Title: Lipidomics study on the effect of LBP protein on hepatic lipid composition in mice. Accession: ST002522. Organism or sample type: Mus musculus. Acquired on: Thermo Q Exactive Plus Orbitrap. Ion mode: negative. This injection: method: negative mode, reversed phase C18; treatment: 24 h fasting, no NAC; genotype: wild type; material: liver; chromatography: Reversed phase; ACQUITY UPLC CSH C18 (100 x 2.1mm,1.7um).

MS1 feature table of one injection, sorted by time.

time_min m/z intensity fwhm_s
11.27 894.496 1.7e5 4
11.27 706.601 1.5e5 8
11.27 1173.733 1.4e5 8
11.27 785.582 1.3e5 12
11.30 892.645 9.9e5 8
11.30 906.635 7.2e5 7
11.30 690.542 1.0e5 8
11.32 868.647 2.5e5 7
11.32 1550.892 2.0e5 6
11.32 658.498 1.3e5 6
11.34 1127.733 1.1e6 7
11.34 842.629 9.7e5 6
11.34 869.648 5.8e5 6
11.34 838.559 5.1e5 22
11.34 1002.712 2.3e5 6
11.37 911.649 1.1e6 7
11.37 857.675 6.9e5 7
11.37 1034.738 5.3e5 6
11.37 756.580 4.7e5 7
11.37 783.635 3.1e5 6
11.37 658.545 2.7e5 7
11.37 210.915 2.2e5 7
11.37 920.644 1.9e5 6
11.37 979.636 1.8e5 6
11.37 642.584 1.7e5 7
11.37 301.218 1.3e5 22
11.37 211.166 1.1e5 6
11.37 944.673 1.1e5 6
11.37 648.517 9.0e4 6
11.39 733.544 8.2e5 7
11.39 826.642 6.6e5 6
11.39 976.695 5.8e5 6
11.39 736.566 2.3e5 6
11.39 732.550 2.1e5 11
11.39 689.535 1.3e5 19
11.39 834.634 1.1e5 8
11.39 755.579 1.1e5 10
11.39 835.631 9.9e4 7
11.39 695.563 9.9e4 12
11.41 885.634 1.4e6 8
11.41 757.624 4.9e5 7
11.41 669.513 2.7e5 7
11.41 204.411 2.5e5 7
11.41 1008.721 1.8e5 7
11.41 761.595 1.7e5 10
11.41 917.658 1.4e5 5
11.41 204.417 1.0e5 7
11.44 866.628 6.9e5 7
11.44 884.639 5.9e5 10
11.44 766.575 2.8e5 5
11.44 807.617 2.1e5 7
11.44 953.620 1.8e5 8
11.44 1279.824 1.4e5 8
11.44 204.662 1.2e5 7
11.46 846.623 1.4e6 8
11.46 870.563 9.0e5 7
11.46 1161.735 5.4e5 33
11.46 1263.832 4.3e5 7
11.46 481.426 2.0e5 7
11.46 873.675 1.3e5 10
11.46 200.650 9.0e4 8
11.46 906.547 8.9e4 19
11.46 878.503 8.5e4 5
11.46 902.507 8.4e4 10
11.48 801.641 1.0e6 5
11.48 846.564 8.6e5 7
11.48 808.586 6.6e5 5
11.48 910.658 5.4e5 7
11.48 1219.804 5.1e5 7
11.48 787.609 2.1e5 5
11.48 740.561 1.5e5 5
11.48 896.637 1.5e5 7
11.48 938.552 1.2e5 7
11.50 629.548 1.3e6 7
11.50 726.535 7.5e5 5
11.50 680.548 6.1e5 6
11.50 624.558 5.9e5 5
11.50 869.679 3.7e5 7
11.50 609.558 3.4e5 7
11.50 914.552 2.0e5 7
11.50 910.615 1.8e5 7
11.50 301.222 1.5e5 8
11.50 614.530 1.4e5 5
11.50 860.600 1.2e5 10
11.53 792.613 1.6e6 8
11.53 566.552 2.3e5 7
11.53 847.661 1.4e5 11
11.55 1193.790 7.1e5 7
11.55 755.569 1.5e5 10
11.57 725.606 1.4e5 6
11.57 888.678 1.4e5 7
11.57 979.637 1.2e5 10
11.57 774.582 1.1e5 7
11.60 757.544 8.6e5 7
11.60 708.615 5.4e5 7
11.60 894.660 4.1e5 10
11.60 698.587 3.3e5 6
11.60 699.590 2.4e5 7
11.60 1178.779 2.4e5 6
11.60 756.545 2.4e5 6
11.60 755.608 1.4e5 7
11.62 1209.732 7.0e5 18
11.62 703.508 6.3e5 7
11.62 682.600 5.2e5 7
11.62 1103.733 4.4e5 8
11.62 672.571 2.6e5 7
11.62 730.527 2.2e5 7
11.62 819.632 2.0e5 7
11.62 729.524 1.9e5 7
11.62 783.561 1.5e5 7
11.62 1277.718 1.4e5 18
11.62 713.537 1.2e5 6
11.62 1236.751 9.9e4 18
11.62 1129.751 9.6e4 7
11.64 640.545 1.1e6 7
11.64 656.584 1.0e6 7
11.64 1213.767 9.5e5 21
11.64 695.528 8.8e5 6
11.64 646.555 4.4e5 7
11.64 872.578 3.9e5 7
11.64 673.574 3.9e5 7
11.64 712.566 3.4e5 7
11.64 668.566 2.5e5 6
11.64 694.529 2.0e5 6
11.64 936.629 1.7e5 8
11.64 638.574 1.5e5 14
11.64 724.571 1.3e5 8
11.64 960.671 1.1e5 10
11.64 742.576 1.0e5 10
11.64 1183.716 9.4e4 36
11.64 1053.718 8.5e4 8
11.67 820.587 3.1e5 7
11.67 1152.764 2.3e5 7
11.67 848.580 2.0e5 6
11.67 718.565 1.7e5 7
11.67 762.601 1.1e5 8
11.67 940.567 1.0e5 6
11.67 248.961 9.8e4 15
11.67 1485.924 9.1e4 6
11.69 692.545 8.5e5 7
11.69 759.562 8.4e5 6
11.69 738.536 6.8e5 6
11.69 578.552 3.0e5 6
11.69 705.525 3.0e5 4
11.69 663.572 2.9e5 8
11.69 664.593 2.9e5 6
11.69 714.605 2.6e5 6
11.69 732.551 2.0e5 7
11.69 872.639 1.8e5 14
11.69 654.566 1.4e5 14
11.69 658.479 1.4e5 6
11.69 1067.780 1.1e5 8
11.69 769.471 9.5e4 7
11.71 721.544 4.3e5 7
11.71 934.655 2.4e5 6
11.71 920.677 2.1e5 8
11.71 1235.748 1.6e5 20
11.71 720.547 1.1e5 6
11.71 830.497 8.4e4 29
11.74 702.545 5.1e5 8
11.74 788.618 1.0e5 10
11.76 796.586 1.1e6 8
11.76 758.571 1.1e6 11
11.76 840.658 9.0e5 6
11.76 708.615 7.9e5 11
11.76 1214.770 6.6e5 21
11.76 862.649 5.0e5 14
11.76 698.589 3.7e5 10
11.76 830.631 2.3e5 6
11.76 725.606 2.1e5 7
11.76 889.673 1.6e5 6
11.76 776.603 1.5e5 7
11.76 700.585 1.3e5 6
11.76 908.645 1.2e5 6
11.76 864.576 1.1e5 7
11.76 644.541 8.6e4 6
11.78 822.602 1.7e6 7
11.78 872.684 1.6e6 7
11.78 693.579 1.4e6 7
11.78 796.548 1.7e5 10
11.78 829.579 9.1e4 14
11.78 890.591 9.1e4 10
11.81 846.564 1.2e6 6
11.81 1079.733 8.4e5 8
11.81 744.579 6.5e5 6
11.81 808.585 3.8e5 7
11.81 838.636 1.7e5 6
11.81 715.603 1.5e5 7
11.81 871.661 1.1e5 8
11.83 846.669 1.5e6 6
11.83 844.643 8.0e5 6
11.83 640.545 6.3e5 6
11.83 819.660 2.7e5 6
11.83 718.562 2.4e5 4
11.83 882.628 2.3e5 6
11.83 1496.922 1.3e5 6
11.85 993.650 3.1e5 10
11.85 970.718 2.6e5 6
11.88 704.559 5.8e5 8
11.88 999.712 2.5e5 21
11.88 941.641 2.1e5 7
11.90 214.670 1.6e6 7
11.90 214.425 1.3e6 7
11.90 847.647 7.3e5 7
11.90 657.513 7.0e5 8
11.90 214.676 6.8e5 7
11.90 987.630 1.9e5 7
11.90 971.657 1.5e5 6
11.92 301.224 5.1e5 11
11.92 858.804 3.8e5 6
11.92 874.667 3.8e5 11
11.95 726.626 1.6e6 7
11.95 936.669 3.0e5 7
11.95 680.584 2.1e5 14
11.95 211.133 1.1e5 17
11.97 208.166 1.4e6 7
11.97 207.921 1.4e6 7
11.97 730.576 1.3e6 8
11.97 863.686 9.2e5 7
11.97 208.172 6.6e5 7
11.97 732.549 3.9e5 7
11.97 744.552 2.4e5 16
11.97 1686.305 1.6e5 10
11.97 495.442 1.1e5 8
11.99 700.610 1.4e6 7
11.99 742.540 1.2e6 15
11.99 639.522 1.2e6 8
11.99 682.531 1.1e6 8
11.99 738.508 1.1e6 11
11.99 764.522 1.1e6 10
11.99 806.607 9.1e5 8
11.99 821.632 8.2e5 12
11.99 714.508 7.6e5 12
11.99 832.569 7.3e5 6
11.99 788.523 5.9e5 6
11.99 582.511 4.4e5 12
11.99 740.524 4.2e5 11
11.99 784.586 2.9e5 11
11.99 961.617 1.8e5 7
11.99 228.160 1.3e5 14
11.99 223.134 1.1e5 30
12.01 816.594 5.2e5 6
12.01 1103.734 5.1e5 5
12.01 870.668 4.3e5 8
12.01 915.626 2.3e5 12
12.01 480.310 1.7e5 18
12.01 283.191 1.7e5 14
12.01 985.697 1.6e5 12
12.01 242.176 1.3e5 33
12.01 341.269 1.0e5 34
12.04 910.655 8.0e5 7
12.04 846.604 3.2e5 5
12.04 792.593 3.2e5 5
12.04 682.599 1.4e5 18
12.04 481.332 1.1e5 17
12.06 708.548 1.6e6 7
12.06 655.509 6.7e5 7
12.06 1129.748 3.6e5 10
12.06 236.105 3.0e5 22
12.06 986.702 3.0e5 11
12.06 883.692 2.8e5 8
12.06 686.576 2.5e5 6
12.06 715.573 2.4e5 8
12.06 1340.068 1.6e5 4
12.06 810.459 1.4e5 4
12.06 795.411 1.2e5 11
12.06 387.114 1.1e5 4
12.06 904.141 1.0e5 7
12.08 208.064 7.4e5 18
12.08 1055.733 5.8e5 8
12.08 596.563 3.4e5 4
12.08 823.634 2.6e5 14
12.08 719.456 2.3e5 15
12.08 221.154 2.0e5 26
12.08 1207.805 1.9e5 5
12.08 720.461 1.8e5 9
12.08 751.581 1.8e5 5
12.08 797.411 1.5e5 7
12.08 998.716 1.3e5 8
12.08 309.207 1.2e5 37
12.08 794.413 1.1e5 11
12.11 642.551 2.6e5 5
12.11 702.572 1.9e5 5
12.11 890.693 1.6e5 5
12.11 988.211 1.5e5 11
12.11 750.582 1.3e5 8
12.11 1159.719 1.1e5 27
12.11 763.610 1.0e5 5
12.15 912.670 4.4e5 10
12.15 967.635 2.8e5 14
12.15 993.652 2.7e5 10
12.15 1048.739 2.4e5 7
12.15 837.611 1.3e5 5
12.17 495.478 3.9e5 7
12.17 834.529 3.8e5 30
12.17 831.592 1.7e5 19
12.17 876.681 1.6e5 10
12.17 689.589 1.6e5 16
12.17 1209.732 1.5e5 16
12.17 898.582 9.7e4 8
12.19 265.148 1.0e6 19
12.19 681.524 4.3e5 6
12.19 1246.159 3.6e5 7
12.19 686.584 3.4e5 7
12.19 726.582 3.0e5 8
12.19 734.558 2.5e5 8
12.19 706.599 2.1e5 7
12.19 248.961 1.6e5 18
12.19 311.202 1.3e5 35
12.19 316.948 1.3e5 12
12.22 735.560 1.6e6 7
12.22 778.567 1.3e6 8
12.22 886.656 1.1e6 7
12.22 840.574 1.1e6 7
12.22 703.600 8.9e5 7
12.22 670.599 7.1e5 7
12.22 683.583 6.1e5 7
12.22 1220.144 4.5e5 4
12.22 824.579 3.7e5 7
12.22 811.533 2.3e5 53
12.22 694.598 1.7e5 6
12.22 1161.734 1.6e5 18
12.22 692.582 1.6e5 7
12.22 1207.718 1.6e5 15
12.22 750.626 1.6e5 7
12.22 811.595 1.5e5 8
12.22 299.919 9.9e4 24
12.22 367.906 9.0e4 12
12.24 677.584 1.5e6 7
12.24 798.602 1.5e6 8
12.24 708.616 1.4e6 6
12.24 1024.739 1.3e6 7
12.24 527.447 1.2e6 6
12.24 698.586 4.1e5 6
12.24 301.224 3.4e5 18
12.24 737.491 2.7e5 6
12.24 1191.773 2.6e5 38
12.24 724.611 1.8e5 10
12.24 638.290 1.8e5 5
12.24 390.870 1.6e5 23
12.24 646.558 1.5e5 6
12.24 491.359 1.4e5 20
12.24 216.007 1.2e5 7
12.24 267.196 1.2e5 10
12.24 831.607 1.1e5 8
12.24 870.548 1.1e5 14
12.24 672.573 9.1e4 7
12.24 830.498 8.7e4 12
12.24 806.498 8.5e4 14
12.24 257.939 8.4e4 15
12.26 1189.765 9.0e5 42
12.26 1031.733 4.7e5 10
12.26 848.614 4.6e5 5
12.26 301.218 3.5e5 14
12.26 1163.750 3.1e5 30
12.26 1212.752 1.7e5 24
12.26 225.113 1.1e5 104
12.29 846.643 8.9e5 5
12.29 871.658 7.4e5 5
12.29 808.667 4.5e5 5
12.29 990.648 3.6e5 5
12.29 968.649 2.9e5 5
12.29 213.668 2.9e5 8
12.29 261.134 8.8e4 15
12.31 992.726 3.1e5 7
12.31 726.524 1.7e5 11
12.31 772.513 1.7e5 9
12.31 1050.751 1.2e5 15
12.31 280.236 1.1e5 70
12.33 729.615 1.5e6 7
12.33 1337.214 4.8e5 4
12.33 732.616 4.7e5 7
12.33 807.613 3.2e5 7
12.33 716.600 3.2e5 11
12.33 789.521 2.7e5 5
12.33 928.681 2.7e5 7
12.33 1298.190 2.5e5 8
12.33 724.525 1.8e5 8
12.33 939.787 1.6e5 8
12.33 776.641 1.5e5 9
12.33 720.614 1.4e5 9
12.33 221.118 8.7e4 123
12.35 822.602 1.7e6 7
12.35 782.652 7.1e5 7
12.35 207.164 3.7e5 7
12.35 964.634 3.0e5 7
12.35 792.592 2.8e5 7
12.35 734.629 2.6e5 11
12.35 207.415 1.9e5 5
12.35 728.633 1.6e5 8
12.35 784.613 1.5e5 9
12.38 1215.781 3.6e5 25
12.38 700.610 2.5e5 7
12.38 942.636 2.4e5 7
12.38 867.669 2.2e5 5
12.38 1310.196 2.0e5 5
12.38 786.529 1.7e5 8
12.38 207.170 1.5e5 8
12.38 773.652 9.4e4 7
12.38 1162.740 8.7e4 9
